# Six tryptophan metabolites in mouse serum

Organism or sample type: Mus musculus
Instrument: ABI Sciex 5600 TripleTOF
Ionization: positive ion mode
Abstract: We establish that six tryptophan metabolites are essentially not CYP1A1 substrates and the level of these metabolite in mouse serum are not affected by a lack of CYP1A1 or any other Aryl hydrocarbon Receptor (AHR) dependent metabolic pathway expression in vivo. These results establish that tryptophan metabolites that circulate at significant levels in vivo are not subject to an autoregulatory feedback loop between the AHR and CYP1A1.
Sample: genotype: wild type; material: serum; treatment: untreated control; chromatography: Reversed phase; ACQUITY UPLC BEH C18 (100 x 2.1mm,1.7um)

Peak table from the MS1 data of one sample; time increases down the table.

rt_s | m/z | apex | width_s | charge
618 | 516.3750 | 5.1e2 | 12 | -
620 | 387.2366 | 2.2e3 | 10 | -
620 | 369.3520 | 1.9e3 | 40 | 1
620 | 521.3309 | 1.1e3 | 19 | 1
620 | 236.1631 | 4.2e2 | 19 | -
620 | 412.2908 | 2.8e2 | 14 | -
625 | 988.3743 | 1.7e3 | 12 | 3
625 | 988.2633 | 1.4e3 | 14 | 3
625 | 828.4147 | 6.5e2 | 10 | -
625 | 981.3624 | 6.2e2 | 26 | -
625 | 969.5906 | 6.0e2 | 21 | -
627 | 873.1314 | 2.2e3 | 14 | -
627 | 972.1486 | 2.1e3 | 10 | 3
627 | 972.0352 | 2.0e3 | 10 | 3
627 | 975.5887 | 1.9e3 | 10 | -
627 | 975.0278 | 1.8e3 | 19 | 3
627 | 967.1591 | 1.7e3 | 10 | -
627 | 967.6056 | 1.6e3 | 10 | -
627 | 875.4285 | 1.6e3 | 7 | 2
627 | 876.0292 | 1.5e3 | 12 | -
627 | 967.0390 | 1.4e3 | 12 | 3
627 | 977.9185 | 1.3e3 | 17 | 1
627 | 877.8285 | 1.3e3 | 10 | -
627 | 973.9215 | 1.2e3 | 19 | -
627 | 877.7254 | 1.2e3 | 24 | -
627 | 982.3543 | 1.1e3 | 12 | -
627 | 978.4720 | 1.1e3 | 24 | 3
627 | 877.9263 | 1.1e3 | 21 | 2
627 | 985.1379 | 1.1e3 | 10 | -
627 | 988.1475 | 1.0e3 | 12 | 3
627 | 875.3322 | 1.0e3 | 17 | -
627 | 980.5786 | 9.9e2 | 19 | 1
627 | 980.4703 | 9.8e2 | 10 | 1
627 | 979.2488 | 9.3e2 | 12 | 1
627 | 978.2508 | 8.8e2 | 19 | -
627 | 982.1331 | 8.7e2 | 14 | 3
627 | 990.3598 | 8.6e2 | 17 | -
627 | 984.9110 | 8.3e2 | 14 | 1
627 | 876.1316 | 8.2e2 | 14 | -
627 | 877.5267 | 8.1e2 | 19 | 2
